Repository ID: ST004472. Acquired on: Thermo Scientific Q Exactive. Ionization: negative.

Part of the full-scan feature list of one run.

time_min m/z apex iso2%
2.83 409.272 9.5e4 -
2.83 472.890 7.1e4 -
2.83 316.057 7.1e4 -
2.83 489.170 7.0e4 -
2.83 217.011 6.6e4 -
2.83 111.020 6.5e4 -
2.83 318.167 5.9e4 -
2.83 256.106 5.4e4 -
2.83 141.092 5.4e4 -
2.83 487.172 5.1e4 -
2.84 333.228 2.9e5 -
2.84 165.055 2.3e5 -
2.84 210.931 1.1e5 -
2.84 166.014 8.3e4 -
2.84 213.149 6.3e4 -
2.84 209.067 5.9e4 -
2.84 105.960 5.8e4 -
2.84 131.071 5.6e4 -
2.84 499.374 5.2e4 -
2.84 261.067 5.2e4 -
2.84 128.035 4.4e4 -
2.84 253.075 4.4e4 -
2.85 96.977 1.2e5 -
2.85 255.171 9.1e4 -
2.85 476.225 8.4e4 -
2.85 301.005 8.4e4 -
2.85 119.976 5.7e4 -
2.85 250.981 5.4e4 -
2.85 94.951 5.1e4 -
2.85 185.118 4.9e4 -
2.86 448.174 1.9e5 -
2.86 167.037 1.6e5 -
2.86 421.155 1.1e5 -
2.86 373.295 8.8e4 -
2.86 436.291 8.5e4 -
2.86 196.025 7.6e4 -
2.86 191.107 7.2e4 -
2.86 467.102 6.9e4 -
2.86 185.082 6.4e4 -
2.86 235.181 6.3e4 -
2.86 200.092 4.2e4 -
2.87 445.186 2.2e5 -
2.87 146.061 1.5e5 -
2.87 151.040 1.5e5 -
2.87 299.259 9.1e4 -
2.87 465.104 8.8e4 -
2.87 136.015 8.6e4 -
2.87 163.015 7.0e4 -
2.87 355.168 6.6e4 -
2.87 454.051 4.9e4 -
2.87 255.009 4.7e4 -
2.87 512.289 4.4e4 -
2.87 119.947 4.1e4 -
2.88 218.046 3.8e5 -
2.88 138.056 8.9e4 -
2.88 145.050 7.0e4 -
2.88 107.050 6.5e4 -
2.88 119.025 5.7e4 -
2.88 151.006 5.2e4 -
2.88 229.009 5.0e4 -
2.88 110.025 4.6e4 -
2.88 211.046 4.2e4 -
2.89 385.178 1.2e5 -
2.89 136.026 1.1e5 -
2.89 108.021 6.0e4 -
2.89 183.066 4.6e4 -
2.90 154.014 3.6e5 -
2.90 122.025 7.9e4 -
2.90 144.066 5.5e4 -
2.90 118.918 5.4e4 -
2.90 161.108 4.1e4 -
2.91 129.092 2.4e5 -
2.91 150.009 8.6e4 -
2.91 136.048 5.4e4 -
2.91 157.040 5.0e4 -
2.94 491.358 2.2e5 -
2.94 431.337 7.9e4 -
2.94 405.286 4.8e4 -
2.94 144.100 4.4e4 -
2.94 121.072 4.3e4 -
2.94 327.181 4.1e4 -
2.95 145.049 3.6e5 -
2.95 223.037 4.7e4 -
2.96 241.039 3.7e5 10
2.96 242.038 5.3e4 -
2.97 301.060 5.5e4 -
2.97 116.050 5.5e4 -
2.98 122.033 2.9e5 -
2.98 137.986 1.0e5 -
2.98 194.906 9.2e4 -
2.98 217.062 7.9e4 -
2.98 120.987 5.6e4 -
2.98 181.035 5.3e4 -
2.98 128.071 5.2e4 -
2.98 100.004 4.3e4 -
2.99 155.082 5.6e4 -
3.01 139.015 6.1e4 -
3.01 139.007 6.1e4 -
3.01 512.268 4.8e4 -
3.01 121.072 4.1e4 -
3.02 87.009 9.0e4 -
3.02 219.106 8.9e4 -
3.02 299.026 8.3e4 -
3.03 157.997 3.4e5 -
3.03 514.283 2.0e5 -
3.03 251.013 8.3e4 -
3.03 345.087 6.7e4 -
3.04 209.045 1.1e5 -
3.04 171.102 9.6e4 -
3.04 311.150 9.1e4 -
3.06 158.124 2.8e5 -
3.06 885.548 1.4e5 -
3.06 248.080 9.3e4 -
3.06 204.088 6.3e4 -
3.07 206.082 9.6e4 -
3.09 766.539 2.3e5 11
3.09 158.126 9.5e4 -
3.09 183.041 8.8e4 -
3.09 790.538 6.6e4 -
3.09 192.066 6.0e4 -
3.09 764.524 4.3e4 -
3.10 157.998 3.0e5 -
3.10 134.894 1.7e5 -
3.10 242.176 1.2e5 -
3.10 84.020 1.0e5 -
3.10 762.508 9.5e4 -
3.10 738.507 8.6e4 -
3.10 71.013 6.4e4 -
3.10 136.891 5.5e4 -
3.11 158.124 3.6e5 -
3.11 166.051 1.0e5 -
3.11 108.045 6.5e4 -
3.12 136.040 9.9e4 -
3.13 149.024 1.3e5 -
3.13 92.025 1.1e5 -
3.13 840.575 9.3e4 -
3.13 870.585 8.9e4 -
3.13 842.554 7.8e4 -
3.13 120.056 4.8e4 -
3.13 250.981 4.5e4 -
3.13 117.056 4.4e4 -
3.14 172.040 1.9e5 -
3.14 85.029 1.8e5 -
3.14 137.024 1.8e5 -
3.14 93.034 1.6e5 -
3.14 406.167 1.5e5 -
3.14 868.606 1.1e5 15
3.14 239.032 1.0e5 -
3.14 242.103 8.6e4 -
3.14 241.073 8.0e4 -
3.14 167.020 7.6e4 -
3.14 215.082 7.3e4 -
3.14 235.181 6.8e4 -
3.14 816.575 5.9e4 -
3.14 222.052 5.9e4 -
3.14 864.575 4.2e4 -
3.14 140.046 4.0e4 -
3.15 149.001 2.6e5 -
3.15 91.022 1.8e5 -
3.15 143.071 7.5e4 -
3.15 106.041 5.5e4 -
3.15 170.082 5.2e4 -
3.15 242.007 4.6e4 -
3.15 186.077 4.0e4 -
3.18 224.165 2.0e5 -
3.18 190.037 9.2e4 -
3.18 125.899 7.4e4 -
3.19 123.902 2.3e5 -
3.19 236.953 5.4e4 -
3.20 235.953 4.5e5 -
3.20 135.031 7.5e4 -
3.20 320.047 6.1e4 -
3.20 119.035 5.1e4 -
3.21 105.989 3.1e5 -
3.21 166.983 1.7e5 -
3.21 134.047 1.4e5 -
3.21 125.900 1.1e5 -
3.21 174.954 7.3e4 -
3.21 147.946 5.8e4 -
3.21 221.030 5.7e4 -
3.22 278.000 1.8e5 -
3.22 313.931 1.4e5 10
3.22 173.957 1.1e5 -
3.22 232.924 9.7e4 -
3.23 146.966 2.8e5 -
3.23 94.951 6.5e4 -
3.23 148.906 5.3e4 -
3.24 196.994 3.3e5 -
3.24 99.006 2.9e5 -
3.24 232.979 1.2e5 -
3.24 113.022 6.4e4 -
3.24 162.960 5.5e4 -
3.25 181.009 1.2e5 -
3.25 204.970 6.8e4 -
3.25 194.940 6.5e4 -
3.25 155.947 5.0e4 -
3.26 146.908 1.2e5 -
3.26 167.065 4.7e4 -
3.26 227.005 4.0e4 -
3.27 156.991 7.2e4 -
3.27 188.939 4.2e4 -
3.28 169.849 2.5e5 -
3.28 116.071 1.4e5 -
3.28 163.896 1.1e5 100
3.28 171.847 7.5e4 -
3.28 254.961 6.2e4 -
3.28 94.951 4.9e4 -
3.28 182.988 4.2e4 -
3.28 186.973 4.1e4 -
3.29 167.851 1.6e5 -
3.30 100.985 6.3e4 -
3.31 95.010 6.1e4 -
3.31 80.940 6.1e4 -
3.31 78.941 5.5e4 -
3.32 116.934 3.1e5 -
3.32 188.035 2.8e5 -
3.32 157.997 2.0e5 -
3.32 224.763 4.6e4 -
3.32 180.827 4.5e4 -
3.34 158.124 3.2e5 -
3.34 330.861 1.8e5 105
3.34 296.929 1.6e5 -
3.34 182.825 8.4e4 -
3.34 144.100 6.1e4 -
3.34 255.881 6.0e4 -
3.34 71.013 4.6e4 -
3.35 108.996 2.6e5 -
3.35 294.931 1.6e5 -
3.35 120.016 9.4e4 -
3.35 121.014 6.0e4 -
3.35 165.040 5.3e4 -
3.35 222.765 5.3e4 -
3.35 164.043 4.6e4 -
3.35 303.681 4.1e4 -
3.36 253.883 6.3e4 -
3.37 157.998 3.1e5 -
3.37 135.045 9.9e4 -
3.37 80.940 5.3e4 -
3.37 80.893 5.3e4 -
3.39 163.040 4.3e5 -
3.39 157.996 1.2e5 -
3.39 95.010 6.0e4 -
3.39 78.941 4.7e4 -
3.39 115.003 4.2e4 -
3.41 169.017 6.2e4 -
3.42 78.896 4.7e4 -
3.42 96.985 4.1e4 -
3.43 94.951 5.4e4 -
3.44 158.999 4.6e4 -
3.44 80.893 4.5e4 -
3.45 143.990 9.7e4 -
3.46 135.045 1.0e5 -
3.46 95.010 5.4e4 -
3.47 190.087 2.7e5 -
3.48 165.040 4.9e4 -
3.49 169.040 6.8e4 -
3.50 143.990 1.3e5 -
3.50 156.065 7.4e4 -
3.50 94.951 5.7e4 -
3.54 157.053 1.0e5 -
3.54 160.065 8.9e4 -
3.54 158.081 4.6e4 -
3.54 145.042 4.3e4 -
3.55 241.073 5.6e4 -
3.55 309.170 4.4e4 -
3.55 129.009 4.1e4 -
3.56 281.248 1.4e5 -
3.56 279.233 6.4e4 -
3.57 257.239 7.0e4 -
3.59 447.134 1.5e5 -
3.59 169.077 4.9e4 -
3.60 143.990 1.4e5 -
3.60 131.069 1.0e5 -
3.60 255.103 7.9e4 -
3.60 218.082 4.6e4 -
3.61 176.071 1.8e5 -
3.61 221.082 6.3e4 -
3.61 361.064 6.2e4 -
3.64 248.997 8.5e4 -
3.64 255.364 7.3e4 -
3.65 135.045 1.7e5 -
3.65 269.248 6.3e4 -
3.66 157.996 9.0e4 -
3.66 146.061 8.5e4 -
3.66 188.905 6.2e4 -
3.66 225.139 4.2e4 -
3.67 164.035 4.6e5 -
3.67 92.050 1.9e5 -
3.67 120.045 8.1e4 -
3.67 159.128 5.8e4 -
3.67 118.005 5.2e4 -
3.68 156.045 5.6e4 -
3.69 414.301 4.3e4 -
3.70 158.125 2.8e5 -
3.71 211.036 1.9e5 -
3.72 157.999 1.0e5 -
3.72 336.898 9.3e4 -
3.72 255.362 8.6e4 -
3.73 144.100 1.1e5 -
3.73 220.147 6.3e4 -
3.75 236.105 2.9e5 -
3.75 356.171 2.4e5 -
3.75 264.008 2.1e5 -
3.75 221.154 1.9e5 -
3.75 255.103 6.2e4 -
3.75 181.941 5.2e4 -
3.76 143.990 8.8e4 -
3.77 158.046 5.6e4 -
3.79 135.045 3.4e5 -
3.80 241.217 1.1e5 -
3.81 101.057 4.4e4 -
3.82 158.125 2.9e5 -
3.82 96.960 2.1e5 -
3.86 158.124 2.8e5 -
3.88 96.960 8.6e4 -
3.93 158.125 2.2e5 -
3.94 157.998 2.1e5 -
3.94 249.051 1.8e5 -
3.94 100.992 6.3e4 -
3.96 96.960 4.0e5 -
3.97 105.979 6.4e4 -
3.98 100.991 6.0e4 -
3.98 180.038 4.2e4 -
4.02 158.125 1.6e5 -
4.04 179.035 4.3e5 -
4.04 157.998 2.7e5 -
4.04 181.077 2.1e5 -
4.04 365.117 6.6e4 -
4.04 282.073 5.0e4 -
4.07 162.056 3.8e5 -
4.07 107.050 1.5e5 -
4.09 158.124 2.4e5 -
4.09 101.057 9.2e4 -
4.09 145.087 4.8e4 -
4.09 144.101 4.1e4 -
4.11 219.077 3.7e5 -
4.11 146.966 2.4e5 -
4.11 132.082 2.1e5 -
4.11 203.082 2.1e5 -
4.11 258.921 1.4e5 -
4.11 276.931 8.3e4 -
4.11 222.990 6.2e4 -
4.14 198.954 1.5e5 -
4.14 512.268 1.1e5 -
4.14 297.243 1.1e5 -
4.14 105.046 8.0e4 -
4.14 205.159 6.7e4 -
4.14 339.927 6.5e4 -
4.14 200.119 5.6e4 -
4.14 206.001 4.7e4 -
4.14 313.078 4.5e4 -
4.16 167.061 4.5e5 5
4.16 157.997 2.1e5 -
4.16 185.154 2.0e5 -
4.16 165.040 1.0e5 -
4.16 157.024 6.3e4 -
4.16 213.186 6.1e4 -
4.16 121.004 5.4e4 -
4.16 291.114 4.6e4 -
4.16 141.046 4.6e4 -
4.16 124.984 4.2e4 -
4.16 153.067 4.0e4 -
4.19 163.076 3.9e5 -
4.19 269.212 2.3e5 -
4.19 155.027 1.8e5 -
4.19 221.104 1.7e5 -
4.19 132.045 1.3e5 -
4.19 108.022 9.6e4 -
4.19 249.088 7.8e4 -
4.19 418.325 6.2e4 -
4.19 205.062 5.6e4 -
4.19 123.045 5.0e4 -
4.19 139.015 4.9e4 -
4.19 120.057 4.7e4 -
4.21 151.040 1.6e5 -
4.21 98.949 9.4e4 -
4.21 253.144 9.2e4 -
4.21 81.046 9.0e4 -
4.21 293.016 7.8e4 -
4.21 391.288 7.4e4 -
4.21 99.009 7.3e4 -
4.21 147.012 7.2e4 -
4.21 352.213 7.1e4 -
4.21 215.082 6.7e4 -
4.21 161.108 6.5e4 -
4.21 209.154 6.5e4 -
4.21 486.124 6.4e4 -
4.21 152.046 5.3e4 -
4.21 309.171 4.2e4 -
4.21 180.030 4.2e4 -
4.24 333.091 4.2e5 -
4.24 159.056 3.6e5 -
4.24 181.017 1.9e5 -
4.24 187.054 1.3e5 -
4.24 135.945 1.3e5 -
4.24 330.919 1.1e5 -
4.24 191.979 9.9e4 -
4.24 312.908 9.6e4 -
4.24 191.107 9.3e4 -
4.24 137.986 8.4e4 -
